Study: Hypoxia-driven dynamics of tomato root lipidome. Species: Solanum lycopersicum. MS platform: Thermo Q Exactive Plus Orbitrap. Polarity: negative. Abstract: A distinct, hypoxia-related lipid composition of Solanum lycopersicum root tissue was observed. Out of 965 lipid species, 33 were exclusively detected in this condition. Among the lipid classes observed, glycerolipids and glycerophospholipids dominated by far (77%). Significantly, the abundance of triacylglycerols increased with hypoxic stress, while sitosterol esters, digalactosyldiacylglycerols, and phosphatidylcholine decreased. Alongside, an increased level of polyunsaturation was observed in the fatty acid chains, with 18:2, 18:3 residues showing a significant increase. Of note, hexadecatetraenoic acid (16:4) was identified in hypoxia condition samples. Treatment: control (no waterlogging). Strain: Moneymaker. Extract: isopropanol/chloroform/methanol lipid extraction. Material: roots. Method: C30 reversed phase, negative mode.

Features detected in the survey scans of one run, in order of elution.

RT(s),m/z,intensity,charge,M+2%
843,201.8583,6.2e4,-,-
843,113.0227,1.7e5,-,-
843,259.9006,1.5e5,-,-
844,113.9248,3.8e5,-,-
844,142.9278,3.4e5,-,-
844,112.9803,1.8e5,-,-
844,115.9150,6.3e4,-,-
844,117.9177,2.7e5,-,-
844,100.9245,2.0e5,1,-
844,112.9804,1.4e5,-,-
844,737.5246,6.2e4,-,-
846,113.9248,3.3e5,-,-
847,149.9357,4.1e5,-,-
847,158.9676,6.2e4,-,-
848,112.9461,1.2e5,-,-
850,113.0232,1.5e5,-,-
852,134.8934,3.4e5,-,-
854,134.8934,3.5e5,-,-
854,877.4530,6.5e4,-,-
855,113.0235,1.0e5,-,-
856,828.4491,9.2e4,-,-
857,117.9350,4.0e5,-,-
857,731.5331,1.8e5,1,-
857,954.6593,1.4e5,1,18
857,136.8904,1.1e5,-,-
858,951.5128,1.4e5,-,-
859,567.3821,1.6e5,1,27
859,773.5340,9.4e4,1,13
859,778.5605,1.3e5,1,13
859,112.9460,1.2e5,-,-
859,952.5158,1.1e5,-,-
860,702.5083,4.4e5,1,11
861,100.9245,1.8e5,-,-
861,112.9808,1.2e5,-,-
861,766.5396,7.9e4,-,-
863,113.0225,1.4e5,-,-
863,117.9350,5.5e5,-,-
863,131.9144,1.5e5,-,-
863,112.9449,1.3e5,-,-
864,113.9248,3.5e5,-,-
864,117.9177,2.0e5,-,-
864,158.9895,8.6e4,-,-
865,112.9800,1.5e5,-,-
865,112.9461,1.2e5,-,-
866,754.5395,3.7e5,1,12
866,761.5341,1.6e5,1,19
867,113.0227,1.6e5,-,-
867,913.5354,8.8e4,1,-
867,411.3844,2.6e5,1,-
869,112.9449,1.6e5,-,-
869,158.9896,9.8e4,-,-
869,867.5454,8.5e4,1,16
870,113.0225,1.8e5,-,-
870,602.3469,8.0e4,-,-
870,842.5919,2.2e5,1,20
871,149.9357,4.4e5,-,-
871,113.9249,3.4e5,-,-
872,601.3435,2.3e5,-,-
872,112.9805,1.6e5,-,-
872,603.3403,1.4e5,1,19
872,715.3365,7.4e4,1,59
872,112.9461,1.5e5,-,-
872,146.9222,1.4e5,-,-
872,248.9602,1.1e5,-,-
876,963.6263,3.5e5,1,-
876,130.9277,1.5e5,-,-
877,117.9177,2.5e5,-,-
877,825.5739,1.7e5,1,-
878,113.9875,5.5e5,-,-
878,863.5656,6.7e4,1,23
880,587.4682,3.7e5,1,-
880,130.9277,2.2e5,-,-
880,190.9203,7.6e4,-,-
880,701.4613,7.2e4,1,-
881,116.9237,6.6e4,-,-
882,112.9802,1.8e5,-,-
883,113.0238,1.7e5,-,-
883,115.9150,9.6e4,-,-
883,158.9676,8.6e4,-,-
884,226.9781,5.7e5,-,-
884,593.3515,4.4e5,1,11
884,149.9357,4.4e5,-,-
884,137.0232,7.6e4,-,-
885,158.9813,7.8e4,-,-
885,158.9090,7.5e4,-,-
886,579.2991,7.1e4,1,-
886,115.8794,8.1e4,-,-
886,134.9264,6.2e4,-,-
887,989.6421,1.3e5,1,21
887,115.9156,8.2e4,-,-
887,122.0234,6.3e4,-,-
888,113.0235,1.8e5,-,-
889,115.9153,8.5e4,-,-
890,113.0226,1.8e5,-,-
890,100.9245,2.8e5,-,-
890,134.9205,1.6e5,-,-
891,133.9223,5.2e5,-,-
891,130.9277,2.6e5,-,-
891,131.9144,2.5e5,-,-
891,213.9101,2.3e5,-,-
